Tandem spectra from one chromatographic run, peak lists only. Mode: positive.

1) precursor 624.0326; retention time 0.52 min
351.9595 (2.1%), 393.9699 (3.1%), 413.9771 (2.1%), 455.9860 (2.8%)
475.9915 (3.2%), 477.9888 (5.7%), 540.0054 (14.8%), 558.0159 (5.3%)
622.0285 (100.0%)

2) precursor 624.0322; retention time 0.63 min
393.9701 (2.7%), 415.9718 (2.1%), 455.9855 (2.5%), 475.9919 (3.5%)
477.9879 (5.1%), 540.0048 (12.2%), 558.0146 (3.7%), 622.0290 (100.0%)
624.0337 (2.4%)

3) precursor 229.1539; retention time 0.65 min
107.0622 (14.0%), 115.0722 (14.0%), 116.0686 (31.6%), 132.0788 (28.4%)
136.0720 (18.8%), 155.0719 (14.4%), 158.0477 (14.2%), 184.0760 (22.4%)
185.0752 (18.7%), 200.0657 (37.0%), 211.0865 (22.8%), 214.0809 (16.5%)
215.0928 (100.0%), 221.0381 (16.2%)

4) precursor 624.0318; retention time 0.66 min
393.9685 (3.1%), 415.9727 (2.1%), 455.9859 (3.0%), 475.9928 (2.7%)
477.9891 (4.4%), 540.0048 (12.3%), 558.0153 (4.2%), 622.0291 (100.0%)
624.0339 (2.3%)

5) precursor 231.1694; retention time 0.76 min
107.0747 (14.0%), 131.0049 (14.5%), 157.1019 (13.8%), 158.0823 (13.5%)
168.0570 (12.9%), 172.0717 (27.0%), 172.0892 (16.1%), 174.9304 (13.3%)
184.0821 (19.1%), 185.0764 (13.0%), 200.0693 (63.3%), 214.0850 (20.4%)
215.0952 (100.0%), 216.0937 (33.6%)

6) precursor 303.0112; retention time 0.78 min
107.0595 (18.0%), 108.0681 (32.7%), 159.0804 (5.7%), 159.1120 (4.7%)
169.0623 (10.5%), 185.0822 (51.8%), 186.0893 (100.0%), 187.0925 (17.7%)
204.0309 (16.1%), 206.0270 (6.6%), 219.0428 (11.9%), 221.0577 (49.7%)
222.0611 (10.0%), 223.0549 (29.2%)

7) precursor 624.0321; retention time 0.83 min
331.9529 (2.1%), 393.9689 (3.9%), 415.9713 (2.0%), 455.9852 (2.6%)
475.9917 (3.0%), 477.9879 (4.9%), 540.0052 (12.8%), 558.0139 (4.2%)
622.0290 (100.0%), 624.0330 (2.4%)

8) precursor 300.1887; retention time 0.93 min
108.0673 (32.8%), 119.0355 (27.8%), 136.0602 (41.4%), 169.0617 (24.3%)
185.0817 (41.0%), 186.0884 (100.0%), 187.1058 (24.9%), 203.1418 (23.6%)
204.0341 (35.6%), 220.1057 (20.1%), 221.0603 (41.2%), 223.0604 (41.6%)
229.1536 (34.5%), 243.1191 (23.9%)

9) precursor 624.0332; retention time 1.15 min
393.9692 (2.7%), 415.9715 (2.0%), 455.9870 (2.4%), 475.9929 (3.0%)
477.9881 (4.7%), 540.0049 (12.4%), 558.0151 (4.3%), 622.0292 (100.0%)
624.0320 (2.2%)

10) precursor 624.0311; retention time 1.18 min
393.9690 (2.8%), 455.9853 (2.4%), 475.9919 (2.9%), 477.9890 (4.9%)
540.0042 (12.6%), 558.0155 (3.5%), 622.0288 (100.0%), 624.0322 (2.1%)

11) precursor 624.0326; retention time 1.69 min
393.9697 (2.8%), 413.9753 (2.1%), 455.9856 (2.7%), 475.9915 (2.9%)
477.9879 (5.9%), 540.0049 (12.5%), 558.0148 (4.4%), 622.0292 (100.0%)
624.0327 (2.3%)

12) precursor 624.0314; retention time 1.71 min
393.9693 (3.6%), 413.9761 (2.3%), 455.9860 (2.7%), 475.9909 (3.3%)
477.9878 (5.5%), 540.0052 (13.2%), 558.0152 (5.4%), 622.0288 (100.0%)
624.0320 (2.1%)

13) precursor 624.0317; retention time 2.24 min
331.9529 (2.4%), 393.9691 (2.4%), 455.9870 (2.4%), 475.9916 (2.8%)
477.9876 (5.0%), 540.0053 (11.7%), 558.0145 (3.7%), 622.0292 (100.0%)
624.0309 (2.2%)

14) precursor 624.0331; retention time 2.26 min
331.9529 (2.1%), 393.9698 (2.7%), 413.9760 (2.1%), 455.9857 (2.2%)
475.9934 (2.5%), 477.9876 (4.2%), 540.0054 (10.9%), 558.0145 (3.5%)
622.0289 (100.0%), 624.0322 (2.5%)

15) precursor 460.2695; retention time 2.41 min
130.0477 (30.1%), 147.0749 (74.1%), 150.0878 (5.3%), 173.1263 (100.0%)
174.1286 (11.9%), 186.1109 (7.3%), 200.1265 (8.1%), 201.1195 (41.7%)
202.1226 (5.1%), 204.1176 (5.2%), 243.1293 (14.9%), 260.1562 (36.4%)
261.1580 (5.2%), 291.1662 (5.1%)

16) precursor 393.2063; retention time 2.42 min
120.0795 (4.6%), 136.0725 (13.7%), 137.0724 (3.6%), 149.0219 (6.4%)
182.1267 (5.2%), 183.1124 (5.2%), 183.1452 (3.4%), 198.0905 (3.8%)
234.1107 (10.0%), 237.1199 (6.8%), 279.1260 (9.5%), 335.1590 (4.1%)
341.1462 (3.4%), 393.2040 (100.0%)

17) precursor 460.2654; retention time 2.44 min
120.0761 (8.0%), 129.0983 (12.2%), 130.0457 (27.2%), 147.0728 (82.3%)
148.0751 (10.5%), 164.1030 (11.7%), 173.1242 (100.0%), 174.1253 (12.1%)
186.1078 (12.5%), 200.1235 (12.1%), 201.1180 (44.7%), 243.1321 (14.3%)
260.1536 (40.8%), 263.1296 (6.6%)

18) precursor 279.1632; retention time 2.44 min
91.0516 (2.3%), 103.0512 (21.4%), 104.0541 (2.9%), 120.0781 (100.0%)
121.0813 (12.8%), 132.1013 (2.4%), 149.0204 (3.1%)

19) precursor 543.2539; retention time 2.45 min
110.0682 (37.8%), 191.0650 (9.7%), 195.0825 (12.6%), 215.1344 (9.5%)
233.1219 (5.6%), 237.1269 (5.6%), 279.1271 (100.0%), 280.1301 (16.7%)
336.1937 (22.8%), 393.2127 (7.6%), 439.1462 (18.2%), 482.1879 (8.5%)
510.1830 (13.2%), 541.3243 (8.0%)

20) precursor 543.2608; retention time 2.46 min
110.0694 (47.7%), 191.0688 (19.9%), 195.0865 (14.2%), 215.1358 (23.6%)
229.1529 (10.9%), 279.1308 (100.0%), 280.1338 (22.1%), 306.1145 (11.1%)
324.1237 (11.1%), 336.1987 (18.0%), 393.2190 (13.6%), 439.1520 (40.7%)
510.1873 (20.5%), 541.3287 (22.7%)

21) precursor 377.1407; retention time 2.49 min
120.0785 (2.2%), 166.1216 (2.3%), 172.0839 (22.1%), 173.0887 (4.0%)
197.1019 (2.1%), 198.0622 (9.3%), 200.0778 (10.0%), 200.1230 (2.9%)
201.0818 (2.5%), 216.0732 (9.6%), 243.0842 (100.0%), 244.0866 (10.1%)
359.1310 (7.0%), 377.1398 (32.7%)

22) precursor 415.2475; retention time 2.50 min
110.0694 (44.6%), 129.1000 (69.2%), 159.1120 (38.8%), 173.1261 (56.6%)
185.1620 (41.4%), 187.1034 (50.4%), 187.1406 (62.6%), 201.1185 (59.5%)
203.1417 (37.4%), 207.1080 (33.3%), 213.1577 (39.8%), 215.1351 (100.0%)
229.1539 (62.5%), 290.1336 (38.6%)

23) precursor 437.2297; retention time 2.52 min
110.0720 (5.5%), 115.0835 (7.0%), 119.0464 (5.9%), 120.0788 (12.1%)
129.1003 (6.4%), 136.0768 (9.7%), 144.0781 (5.6%), 179.0808 (5.8%)
187.1048 (7.3%), 220.1053 (9.6%), 221.1217 (8.1%), 378.1986 (7.1%)
420.2169 (6.3%), 437.2284 (100.0%)

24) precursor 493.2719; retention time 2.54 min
112.1106 (7.2%), 119.0478 (12.6%), 120.0540 (9.3%), 155.1145 (27.8%)
212.1701 (9.1%), 214.1887 (8.5%), 229.1974 (31.5%), 251.0653 (31.1%)
265.0806 (100.0%), 266.0846 (14.0%), 322.1369 (6.7%), 450.2296 (6.7%)
464.2445 (15.4%), 493.2715 (96.9%)

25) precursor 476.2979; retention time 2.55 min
133.0824 (100.0%), 136.0710 (34.2%), 164.1028 (35.4%), 173.1242 (29.0%)
177.1101 (50.8%), 188.0887 (38.9%), 200.1269 (39.2%), 215.1325 (31.0%)
218.1350 (29.8%), 235.1388 (45.3%), 263.1348 (55.5%), 265.1499 (53.0%)
323.1897 (32.2%), 424.2358 (29.8%)

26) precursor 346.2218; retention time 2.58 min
132.0963 (7.7%), 142.1176 (21.3%), 143.1142 (12.9%), 185.1579 (31.2%)
187.1370 (100.0%), 188.1394 (15.8%), 190.0404 (7.5%), 197.1206 (7.4%)
215.1314 (9.9%), 226.0750 (7.3%), 233.1410 (12.1%), 245.1768 (12.4%)
304.2245 (7.7%), 344.2075 (16.1%)

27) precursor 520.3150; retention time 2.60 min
120.0755 (22.2%), 133.0806 (100.0%), 136.0713 (33.4%), 147.1070 (19.2%)
155.0779 (17.6%), 173.1205 (21.6%), 177.1043 (54.0%), 201.1141 (31.3%)
215.1295 (32.8%), 217.1093 (18.0%), 265.1519 (24.3%), 391.1320 (18.1%)
503.2899 (20.8%), 517.2910 (26.9%)

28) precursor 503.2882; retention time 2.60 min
133.0813 (100.0%), 136.0707 (45.8%), 159.0852 (65.8%), 173.1211 (42.0%)
185.1198 (39.3%), 198.1063 (46.2%), 201.1151 (39.8%), 212.1198 (51.1%)
229.1454 (84.7%), 230.1320 (84.9%), 263.1638 (76.5%), 291.1595 (42.7%)
292.1546 (39.3%), 293.1736 (52.2%)

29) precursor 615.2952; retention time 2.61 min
129.0971 (27.1%), 173.1244 (20.4%), 187.1011 (100.0%), 187.1418 (14.5%)
201.1138 (24.0%), 215.1343 (40.3%), 216.1336 (14.4%), 229.0941 (20.0%)
229.1461 (36.6%), 235.1365 (13.1%), 258.1329 (15.6%), 298.1663 (32.7%)
316.1802 (16.1%), 334.1661 (12.7%)

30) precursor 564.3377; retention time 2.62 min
120.0760 (17.5%), 133.0808 (100.0%), 136.0704 (10.2%), 177.1052 (85.0%)
201.1181 (9.2%), 206.1081 (16.2%), 215.1309 (10.0%), 217.1106 (18.8%)
219.1388 (12.1%), 220.1239 (10.2%), 221.1267 (20.2%), 277.1781 (10.6%)
293.1752 (9.3%), 547.3077 (31.9%)

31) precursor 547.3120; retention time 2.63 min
120.0766 (31.7%), 129.0972 (35.3%), 133.0811 (100.0%), 176.0839 (30.1%)
177.1043 (61.8%), 182.0744 (46.7%), 201.1120 (42.7%), 205.0899 (32.6%)
215.1300 (35.9%), 221.1236 (39.6%), 229.1445 (82.6%), 235.1354 (38.6%)
263.1276 (33.4%), 301.1132 (29.7%)

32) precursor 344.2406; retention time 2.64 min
128.1027 (10.4%), 132.0973 (11.7%), 146.1128 (19.3%), 173.1222 (43.7%)
185.1574 (100.0%), 187.1379 (12.6%), 188.0732 (9.8%), 191.0682 (10.7%)
199.1717 (18.9%), 204.0533 (11.2%), 213.1511 (13.7%), 231.1613 (18.3%)
245.1763 (17.9%), 299.0872 (10.2%)

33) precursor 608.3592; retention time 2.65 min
120.0745 (22.6%), 129.0980 (10.3%), 133.0801 (100.0%), 136.0702 (14.1%)
173.1220 (10.0%), 177.1051 (62.1%), 215.1298 (11.6%), 221.1264 (18.9%)
263.0879 (10.5%), 347.1447 (10.0%), 484.2613 (10.7%), 493.2576 (10.0%)
591.3316 (23.7%), 608.3592 (12.1%)

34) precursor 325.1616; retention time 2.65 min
108.0756 (8.3%), 124.0690 (3.4%), 126.0862 (35.4%), 136.0695 (100.0%)
137.0539 (26.5%), 137.0728 (8.0%), 164.0638 (67.4%), 165.0478 (22.3%)
182.0731 (50.4%), 183.0559 (4.1%), 183.0744 (5.0%), 200.0819 (3.9%)
248.1185 (3.8%), 290.1230 (5.3%)

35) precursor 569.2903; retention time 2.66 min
108.0409 (6.5%), 129.0957 (7.4%), 156.0053 (100.0%), 197.1213 (6.2%)
229.1442 (12.2%), 249.1012 (5.4%), 257.0774 (5.9%), 285.0088 (93.6%)
285.1113 (6.2%), 286.0119 (8.2%), 287.0058 (26.5%), 338.1889 (5.2%)
517.1678 (7.7%), 569.2913 (52.7%)

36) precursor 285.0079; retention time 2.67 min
92.0449 (12.3%), 108.0397 (100.0%), 109.0422 (5.6%), 130.0102 (11.0%)
132.0068 (4.8%), 156.0044 (81.6%), 157.0066 (5.9%), 158.0004 (3.2%)
184.0659 (2.1%), 285.0072 (2.1%)

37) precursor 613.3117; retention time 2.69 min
136.0679 (17.9%), 156.0028 (18.7%), 185.1551 (12.5%), 187.0985 (19.1%)
199.1354 (11.9%), 201.1130 (15.2%), 207.1024 (19.0%), 213.1521 (11.4%)
215.1277 (11.3%), 229.1387 (11.8%), 279.1245 (14.1%), 296.1829 (14.7%)
329.1315 (51.1%), 613.3103 (100.0%)

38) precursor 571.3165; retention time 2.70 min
108.0433 (8.7%), 147.0743 (3.0%), 156.0096 (100.0%), 157.0121 (8.5%)
158.0058 (5.3%), 159.0892 (9.5%), 187.1057 (9.6%), 260.1566 (2.5%)
285.0174 (56.9%), 286.0197 (8.3%), 287.0146 (29.8%), 288.0166 (4.4%)
296.1924 (2.9%)

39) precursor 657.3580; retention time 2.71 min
136.0731 (8.9%), 156.0076 (14.3%), 185.0908 (15.0%), 200.0991 (9.7%)
215.1368 (13.1%), 228.0922 (16.1%), 229.1517 (36.9%), 230.1531 (10.8%)
285.0161 (18.0%), 298.1696 (13.2%), 372.1827 (13.3%), 377.2322 (9.8%)
430.2257 (9.3%), 657.3577 (100.0%)

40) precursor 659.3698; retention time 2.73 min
120.0824 (28.8%), 156.0145 (30.0%), 171.1136 (20.7%), 182.0862 (28.8%)
185.0947 (27.1%), 187.1464 (33.4%), 201.1283 (22.2%), 215.1433 (60.1%)
228.1010 (27.9%), 229.1589 (100.0%), 230.1606 (22.7%), 299.2114 (26.1%)
511.2970 (22.2%), 657.3805 (44.6%)

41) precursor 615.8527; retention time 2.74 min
156.0142 (100.0%), 157.0158 (14.6%), 164.0731 (26.1%), 182.0848 (16.1%)
215.1440 (26.2%), 229.1592 (33.9%), 258.1589 (15.4%), 285.0266 (42.8%)
287.0231 (22.4%), 291.1755 (17.2%), 309.1859 (15.2%), 329.1529 (22.0%)
331.1691 (72.2%), 332.1736 (20.2%)

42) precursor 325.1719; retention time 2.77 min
120.0793 (11.2%), 126.0555 (7.3%), 126.0900 (12.1%), 136.0741 (61.3%)
137.0743 (8.8%), 152.0667 (7.2%), 164.0689 (100.0%), 165.0710 (13.9%)
180.0976 (15.0%), 181.1005 (13.0%), 182.0807 (21.9%), 187.1428 (6.8%)
210.0886 (32.7%), 216.1017 (7.2%)

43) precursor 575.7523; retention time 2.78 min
104.0434 (37.8%), 120.0711 (71.9%), 129.0916 (54.1%), 132.0910 (79.3%)
133.0750 (35.5%), 136.0645 (28.0%), 143.1058 (100.0%), 180.0860 (28.7%)
189.1075 (86.0%), 214.1724 (27.0%), 229.1353 (59.8%), 230.0561 (32.7%)
279.1115 (34.3%), 320.1400 (26.7%)

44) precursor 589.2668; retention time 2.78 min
111.0350 (8.2%), 133.0739 (10.1%), 177.0979 (10.9%), 215.1210 (10.9%)
229.1337 (10.7%), 235.1215 (7.6%), 305.1334 (8.9%), 307.1436 (6.7%)
393.1781 (9.0%), 437.1989 (8.5%), 586.2542 (9.6%), 586.7555 (12.9%)
587.2566 (8.6%), 589.2626 (100.0%)

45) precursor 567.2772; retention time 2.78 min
116.0626 (25.8%), 120.0703 (44.5%), 129.0938 (28.3%), 133.0745 (100.0%)
136.0650 (36.2%), 155.9992 (66.6%), 159.0780 (40.3%), 177.0978 (33.4%)
229.1365 (31.7%), 271.0348 (36.9%), 284.9979 (66.6%), 339.1363 (69.7%)
564.2421 (28.3%), 565.2404 (25.2%)

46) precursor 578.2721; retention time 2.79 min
104.0440 (59.4%), 120.0719 (61.7%), 129.0913 (53.8%), 132.0899 (67.5%)
133.0760 (55.6%), 136.0625 (45.2%), 143.1063 (100.0%), 144.0667 (49.9%)
166.0699 (47.1%), 189.1094 (62.3%), 229.1328 (82.4%), 233.1418 (51.5%)
247.0928 (43.0%), 248.0950 (52.7%)

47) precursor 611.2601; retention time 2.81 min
111.0278 (22.6%), 129.0842 (36.9%), 133.0664 (100.0%), 137.0399 (28.5%)
155.0473 (33.9%), 177.0865 (49.7%), 187.0797 (69.6%), 261.0914 (23.0%)
305.1114 (32.7%), 344.1217 (44.1%), 481.1907 (27.9%), 608.2289 (30.0%)
608.7280 (31.5%), 609.2397 (36.5%)

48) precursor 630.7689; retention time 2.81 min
133.0665 (100.0%), 137.0397 (27.0%), 155.0493 (23.1%), 177.0880 (41.3%)
215.1066 (23.6%), 287.1090 (23.3%), 300.1131 (24.8%), 305.1115 (33.6%)
331.1197 (39.0%), 349.1316 (21.8%), 393.1517 (39.7%), 437.1703 (48.7%)
481.1932 (33.6%), 525.2105 (25.1%)

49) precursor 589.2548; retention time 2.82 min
120.0629 (95.3%), 129.0854 (94.9%), 133.0680 (69.4%), 200.1105 (71.8%)
215.1070 (100.0%), 217.0876 (68.3%), 217.1116 (69.4%), 227.1425 (80.0%)
229.0862 (62.8%), 229.1214 (93.0%), 247.0740 (64.3%), 358.1616 (60.0%)
587.1728 (59.2%), 587.2300 (89.4%)

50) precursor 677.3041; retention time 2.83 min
133.0733 (16.2%), 137.0458 (4.6%), 177.0952 (10.0%), 239.1239 (3.7%)
261.1038 (5.0%), 305.1261 (6.8%), 349.1496 (3.8%), 393.1705 (4.1%)
437.1916 (5.0%), 481.2129 (7.2%), 674.2891 (8.0%), 674.7916 (7.5%)
675.2970 (4.7%), 677.2986 (100.0%)

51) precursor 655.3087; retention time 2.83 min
133.0732 (100.0%), 177.0949 (42.1%), 182.0640 (20.3%), 187.0886 (43.4%)
215.1176 (41.9%), 217.1158 (20.6%), 243.1007 (21.6%), 245.1070 (39.3%)
344.1680 (34.6%), 437.1926 (25.9%), 481.2148 (22.4%), 652.2797 (24.5%)
652.7850 (20.1%), 653.2842 (30.8%)

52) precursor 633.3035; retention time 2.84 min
111.0318 (30.2%), 120.0701 (52.5%), 133.0721 (100.0%), 164.0541 (41.0%)
177.0955 (67.1%), 182.0651 (41.8%), 201.1042 (30.6%), 229.1315 (46.1%)
327.1688 (33.5%), 437.1940 (34.5%), 442.2272 (32.4%), 481.2139 (33.5%)
506.6579 (32.4%), 631.2661 (36.1%)

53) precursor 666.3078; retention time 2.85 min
131.0614 (42.4%), 133.0732 (100.0%), 177.0942 (68.2%), 187.0875 (43.8%)
305.1299 (53.2%), 320.1696 (38.6%), 349.1497 (81.2%), 361.1370 (45.0%)
393.1715 (35.6%), 437.1921 (83.5%), 481.2153 (85.4%), 525.2347 (36.4%)
526.2396 (33.2%), 569.2564 (55.8%)

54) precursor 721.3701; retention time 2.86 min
133.0806 (20.6%), 177.1050 (9.4%), 199.0898 (3.5%), 261.1221 (5.9%)
349.1713 (5.7%), 375.1870 (3.5%), 393.1940 (4.7%), 437.2181 (6.5%)
481.2418 (5.2%), 525.2643 (3.5%), 718.3534 (7.5%), 718.8558 (5.6%)
719.3533 (5.9%), 721.3640 (100.0%)

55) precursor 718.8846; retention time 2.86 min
133.0804 (100.0%), 155.0646 (14.7%), 177.1054 (42.9%), 243.1171 (14.6%)
261.1202 (24.7%), 287.1383 (18.1%), 305.1447 (22.4%), 331.1611 (21.3%)
349.1710 (23.4%), 393.1931 (26.0%), 437.2183 (23.5%), 481.2432 (30.1%)
525.2686 (22.4%), 569.2919 (14.3%)

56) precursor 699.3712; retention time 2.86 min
133.0805 (94.8%), 177.1051 (39.6%), 201.1151 (21.6%), 229.1449 (37.1%)
243.1125 (17.1%), 286.1297 (25.7%), 305.1459 (20.1%), 357.1644 (29.2%)
361.1599 (100.0%), 362.1614 (38.9%), 470.2481 (16.1%), 481.2425 (15.6%)
696.3389 (17.6%), 696.8421 (23.2%)

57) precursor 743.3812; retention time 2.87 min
111.0392 (4.2%), 133.0807 (28.5%), 155.0655 (8.3%), 177.1051 (16.0%)
261.1209 (5.3%), 331.1628 (5.1%), 349.1690 (6.5%), 393.1940 (5.4%)
437.2181 (9.6%), 481.2429 (7.9%), 740.3596 (5.3%), 740.8693 (7.8%)
741.3661 (6.6%), 743.3766 (100.0%)

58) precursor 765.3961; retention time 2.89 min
133.0803 (37.8%), 137.0543 (5.4%), 177.1048 (17.6%), 229.1456 (7.6%)
349.1691 (6.7%), 393.1945 (5.7%), 437.2184 (11.2%), 481.2416 (11.2%)
525.2661 (10.2%), 613.3212 (5.2%), 762.3824 (6.4%), 762.8770 (7.4%)
763.3829 (5.0%), 765.3898 (100.0%)

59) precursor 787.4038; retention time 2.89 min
133.0807 (22.7%), 137.0559 (4.6%), 177.1061 (10.9%), 243.1146 (4.2%)
349.1671 (6.6%), 393.1932 (7.1%), 437.2194 (5.7%), 481.2406 (9.8%)
525.2656 (8.6%), 569.2925 (6.2%), 613.3161 (3.9%), 784.3914 (5.8%)
784.8976 (8.7%), 787.3997 (100.0%)

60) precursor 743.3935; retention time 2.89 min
133.0805 (100.0%), 134.0853 (25.7%), 136.0705 (29.1%), 155.0661 (26.8%)
177.1050 (60.0%), 227.0908 (30.4%), 261.1200 (27.6%), 305.1452 (34.2%)
349.1709 (41.2%), 393.1938 (34.4%), 437.2175 (52.6%), 481.2390 (37.0%)
482.2442 (24.5%), 498.2411 (27.3%)

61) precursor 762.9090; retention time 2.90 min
133.0804 (100.0%), 134.0858 (16.2%), 153.0481 (20.2%), 155.0616 (25.8%)
177.1055 (41.5%), 195.1115 (16.7%), 229.1454 (31.6%), 244.1187 (18.4%)
349.1688 (23.7%), 393.1917 (17.9%), 437.2169 (24.0%), 481.2421 (42.3%)
525.2709 (17.7%), 569.2990 (25.7%)

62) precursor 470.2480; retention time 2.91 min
126.0865 (5.9%), 166.0800 (15.4%), 178.0803 (4.9%), 180.0957 (7.1%)
272.1426 (4.6%), 285.1488 (10.2%), 303.1621 (4.1%), 327.1608 (3.8%)
343.1521 (3.4%), 344.1600 (23.3%), 345.1687 (100.0%), 346.1713 (24.7%)
468.2305 (3.5%), 470.2487 (49.2%)

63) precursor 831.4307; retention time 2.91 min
133.0816 (50.8%), 177.1045 (16.1%), 221.1296 (7.3%), 277.1130 (5.8%)
305.1452 (7.5%), 349.1702 (6.8%), 393.1950 (5.7%), 481.2449 (5.6%)
525.2700 (6.9%), 569.2961 (6.1%), 828.4160 (7.8%), 828.9223 (6.9%)
829.4202 (7.3%), 831.4258 (100.0%)

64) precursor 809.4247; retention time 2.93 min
119.0426 (49.4%), 133.0816 (100.0%), 136.0723 (48.4%), 177.1053 (70.3%)
229.1433 (62.3%), 393.1926 (53.5%), 429.1646 (64.3%), 470.2481 (56.3%)
474.3385 (51.6%), 475.3428 (50.0%), 492.3547 (46.8%), 806.4014 (51.3%)
806.8986 (61.4%), 807.4037 (53.5%)

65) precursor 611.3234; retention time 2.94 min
194.0749 (5.3%), 301.1440 (20.6%), 329.1390 (9.0%), 343.1529 (18.4%)
344.1609 (52.0%), 345.1638 (9.5%), 468.2336 (100.0%), 469.2360 (27.1%)
470.2417 (6.8%), 486.2418 (4.8%), 593.3127 (56.5%), 594.3168 (22.8%)
595.3201 (6.6%), 611.3232 (8.5%)

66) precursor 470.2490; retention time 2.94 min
126.0871 (4.5%), 166.0802 (15.5%), 178.0808 (4.5%), 180.0955 (6.3%)
181.0975 (3.1%), 194.0746 (3.1%), 210.1049 (4.9%), 272.1427 (4.8%)
285.1496 (11.5%), 344.1604 (11.0%), 345.1687 (100.0%), 346.1722 (23.2%)
347.1738 (3.1%), 470.2482 (52.5%)

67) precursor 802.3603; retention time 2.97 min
228.1255 (20.5%), 229.1102 (18.4%), 246.1355 (24.4%), 256.1356 (29.7%)
274.1084 (20.9%), 284.1297 (66.7%), 285.1322 (12.7%), 315.1336 (12.4%)
371.1573 (11.6%), 412.1832 (47.9%), 413.1846 (15.3%), 529.2584 (100.0%)
530.2606 (36.0%), 802.3611 (9.6%)

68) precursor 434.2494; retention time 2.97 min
108.0766 (24.0%), 126.0856 (20.9%), 137.0562 (22.0%), 168.0971 (57.1%)
180.0941 (71.6%), 194.0982 (75.6%), 251.1081 (21.1%), 263.1643 (71.5%)
291.1603 (32.9%), 309.1704 (69.2%), 343.1486 (18.9%), 418.1963 (19.2%)
432.3372 (18.8%), 434.2503 (100.0%)

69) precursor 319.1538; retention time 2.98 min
108.0771 (74.9%), 126.0865 (22.5%), 136.0711 (74.0%), 148.0709 (18.7%)
150.0859 (100.0%), 168.0961 (67.0%), 178.0800 (40.5%), 194.0747 (15.7%)
196.0903 (27.0%), 233.1566 (11.4%), 256.0865 (11.3%), 258.1034 (7.5%)
261.1501 (7.7%), 275.1649 (9.4%)

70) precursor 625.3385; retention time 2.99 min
301.1441 (12.7%), 329.1380 (6.1%), 343.1532 (16.6%), 344.1617 (40.6%)
345.1639 (8.1%), 468.2336 (100.0%), 469.2366 (32.9%), 470.2401 (5.0%)
539.9874 (4.3%), 593.3127 (68.5%), 594.3157 (23.4%), 595.3187 (5.4%)
622.0081 (24.6%), 623.0112 (8.3%)

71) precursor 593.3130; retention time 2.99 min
166.0804 (3.8%), 180.0957 (2.4%), 343.1541 (48.4%), 344.1617 (71.5%)
345.1695 (69.3%), 346.1717 (9.4%), 468.2335 (14.4%), 469.2391 (13.2%)
470.2507 (100.0%), 471.2522 (26.6%), 591.2977 (2.9%), 593.3137 (27.5%)

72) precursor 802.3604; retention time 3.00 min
159.0868 (15.9%), 228.1248 (34.5%), 229.1087 (16.5%), 246.1352 (27.6%)
256.1360 (35.9%), 274.1072 (20.0%), 284.1287 (56.1%), 285.1316 (16.6%)
371.1592 (14.7%), 412.1825 (50.5%), 413.1855 (25.7%), 512.2284 (12.4%)
529.2566 (100.0%), 530.2602 (31.0%)

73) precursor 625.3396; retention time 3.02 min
301.1445 (15.2%), 329.1377 (6.8%), 343.1535 (16.4%), 344.1620 (43.8%)
345.1634 (13.0%), 468.2341 (100.0%), 469.2371 (35.1%), 470.2459 (7.3%)
539.9900 (11.4%), 593.3140 (65.7%), 594.3160 (29.6%), 595.3221 (8.4%)
622.0095 (96.9%), 623.0116 (24.1%)

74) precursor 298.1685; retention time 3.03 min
124.0711 (24.2%), 126.0877 (40.8%), 152.0645 (33.8%), 166.0808 (84.4%)
178.0804 (21.9%), 180.0953 (34.3%), 211.1169 (30.0%), 212.1232 (33.7%)
213.1307 (43.5%), 225.1310 (36.0%), 271.1347 (25.3%), 272.1421 (37.2%)
285.1500 (100.0%), 286.1551 (26.2%)

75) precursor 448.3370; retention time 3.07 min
128.0691 (16.9%), 161.1310 (3.8%), 255.2070 (2.5%), 273.2185 (4.4%)
430.3266 (100.0%), 431.3299 (28.1%), 432.3317 (4.5%)

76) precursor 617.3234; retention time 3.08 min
148.0703 (18.1%), 190.0806 (32.0%), 202.0821 (62.5%), 281.1601 (17.8%)
315.1647 (38.8%), 327.1625 (29.6%), 367.1563 (30.8%), 464.2156 (14.5%)
475.9843 (20.7%), 477.9805 (25.6%), 492.2413 (79.3%), 493.2421 (35.3%)
540.0018 (36.3%), 617.3218 (100.0%)

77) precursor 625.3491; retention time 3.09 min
301.1505 (9.2%), 343.1585 (5.4%), 344.1659 (19.4%), 345.1701 (4.6%)
468.2410 (39.6%), 469.2435 (15.9%), 477.9824 (5.6%), 539.9968 (11.3%)
541.0005 (3.9%), 558.0067 (4.5%), 593.3221 (21.1%), 594.3242 (8.8%)
622.0188 (100.0%), 623.0209 (34.2%)

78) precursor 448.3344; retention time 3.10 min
100.0738 (2.4%), 128.0685 (18.2%), 156.0995 (2.2%), 161.1294 (4.1%)
255.2071 (3.7%), 273.2155 (5.0%), 325.1468 (2.1%), 428.3072 (8.5%)
429.3102 (4.1%), 430.3241 (100.0%), 431.3281 (26.1%), 432.3283 (5.5%)

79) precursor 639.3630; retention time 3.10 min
166.0804 (8.8%), 195.1129 (7.5%), 301.1473 (15.8%), 329.1399 (8.8%)
343.1575 (22.5%), 344.1645 (53.8%), 345.1721 (11.1%), 466.2268 (13.1%)
468.2411 (100.0%), 469.2451 (38.7%), 470.2457 (10.7%), 593.3231 (75.4%)
594.3234 (38.8%), 639.3547 (13.3%)

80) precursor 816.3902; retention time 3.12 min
242.1452 (37.1%), 243.1306 (28.6%), 246.1198 (12.9%), 256.1393 (45.1%)
260.1559 (39.0%), 274.1156 (37.3%), 284.1338 (79.2%), 285.1394 (12.4%)
301.1610 (12.8%), 315.1402 (19.3%), 371.1651 (11.9%), 412.1895 (83.5%)
543.2830 (100.0%), 544.2851 (37.8%)

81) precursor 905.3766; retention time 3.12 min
167.0693 (4.7%), 303.1645 (4.5%), 352.1208 (4.3%), 371.2167 (5.7%)
388.2001 (4.6%), 468.2393 (4.1%), 499.1850 (5.0%), 593.3126 (5.5%)
607.2152 (4.1%), 641.3458 (4.3%), 672.2028 (4.7%), 704.8038 (4.9%)
903.3795 (10.6%), 905.3788 (100.0%)

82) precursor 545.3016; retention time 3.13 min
180.0985 (7.0%), 271.1397 (28.5%), 272.1463 (23.9%), 297.1537 (46.9%)
298.1622 (64.8%), 299.1654 (17.9%), 406.2042 (18.0%), 418.2026 (6.9%)
419.2112 (11.1%), 420.2198 (28.3%), 421.2273 (100.0%), 422.2338 (79.5%)
423.2408 (28.8%), 545.3029 (20.1%)

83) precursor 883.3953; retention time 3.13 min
179.0656 (17.7%), 207.0682 (14.8%), 267.1660 (29.3%), 315.1262 (30.5%)
323.0855 (100.0%), 324.0871 (22.9%), 351.0829 (20.8%), 422.1491 (14.8%)
439.1798 (54.2%), 493.1870 (24.4%), 538.2449 (14.9%), 589.2435 (17.2%)
617.2388 (93.7%), 618.2419 (34.9%)

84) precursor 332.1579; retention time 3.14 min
101.0570 (3.9%), 148.0762 (4.8%), 210.1078 (3.4%), 211.0746 (6.1%)
212.0692 (3.6%), 217.1300 (3.6%), 227.1112 (4.1%), 232.1084 (100.0%)
233.1109 (23.8%), 234.1140 (3.7%), 243.1448 (4.6%), 245.1220 (6.5%)
257.1601 (8.5%), 332.1588 (46.5%)

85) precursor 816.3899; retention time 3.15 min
242.1447 (19.1%), 243.1293 (25.2%), 246.1196 (19.2%), 256.1397 (29.4%)
260.1557 (26.4%), 274.1140 (31.0%), 284.1336 (84.6%), 285.1369 (23.3%)
412.1892 (80.6%), 430.3187 (17.3%), 543.2838 (100.0%), 544.2850 (31.0%)
685.2992 (16.9%), 816.3989 (21.2%)

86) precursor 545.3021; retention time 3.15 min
271.1391 (12.9%), 272.1465 (28.0%), 273.1496 (4.8%), 297.1545 (44.9%)
298.1622 (100.0%), 299.1652 (18.2%), 406.2021 (6.2%), 407.2072 (5.2%)
419.2106 (9.6%), 420.2201 (15.0%), 421.2277 (17.0%), 422.2357 (75.7%)
423.2398 (17.1%), 545.3007 (12.3%)

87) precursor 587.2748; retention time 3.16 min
343.1242 (34.6%), 364.0715 (49.2%), 406.1195 (71.3%), 407.1195 (34.4%)
423.1471 (42.4%), 436.1782 (37.1%), 448.1797 (38.6%), 462.1920 (82.5%)
463.1996 (100.0%), 464.2081 (84.2%), 465.2039 (42.0%), 558.0077 (48.7%)
585.2583 (68.7%), 587.2774 (93.4%)

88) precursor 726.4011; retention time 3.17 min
197.1275 (40.9%), 199.1077 (37.6%), 227.1015 (100.0%), 242.1504 (21.9%)
249.1250 (37.3%), 296.1968 (46.1%), 297.2008 (21.4%), 326.1710 (49.1%)
342.1799 (20.0%), 367.2648 (21.1%), 395.2616 (20.4%), 455.2633 (28.0%)
475.2190 (24.2%), 583.3244 (31.5%)

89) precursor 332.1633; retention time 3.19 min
121.1026 (26.1%), 123.0427 (38.2%), 176.1061 (18.2%), 179.0011 (21.4%)
199.0754 (43.6%), 203.0932 (18.2%), 210.1105 (39.0%), 232.1109 (100.0%)
233.1135 (47.7%), 239.1806 (17.8%), 299.1402 (26.1%), 300.1438 (24.7%)
317.1452 (26.3%), 332.1629 (74.0%)

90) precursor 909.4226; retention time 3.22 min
136.0796 (3.8%), 137.0608 (3.3%), 209.0809 (2.9%), 309.1028 (2.8%)
355.1064 (2.5%), 459.1890 (2.5%), 475.1536 (2.5%), 561.3007 (2.6%)
561.3380 (2.8%), 593.3284 (3.4%), 643.2568 (10.3%), 644.2618 (3.9%)
906.4036 (2.5%), 909.4238 (100.0%)

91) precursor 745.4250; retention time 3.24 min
153.0533 (8.3%), 167.0682 (7.1%), 295.0966 (7.8%), 296.1980 (8.7%)
325.1083 (9.6%), 328.1656 (44.9%), 329.1658 (10.6%), 343.1674 (26.5%)
344.1694 (8.1%), 355.1139 (8.0%), 357.1330 (6.8%), 620.3402 (30.9%)
621.3434 (7.7%), 745.4257 (100.0%)

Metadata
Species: Homo sapiens
Mass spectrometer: maXis
Preparation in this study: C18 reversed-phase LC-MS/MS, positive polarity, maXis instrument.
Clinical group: inflammatory bowel disease
Method: C18 LC-MS/MS, positive mode, maXis
Material: stool
Study: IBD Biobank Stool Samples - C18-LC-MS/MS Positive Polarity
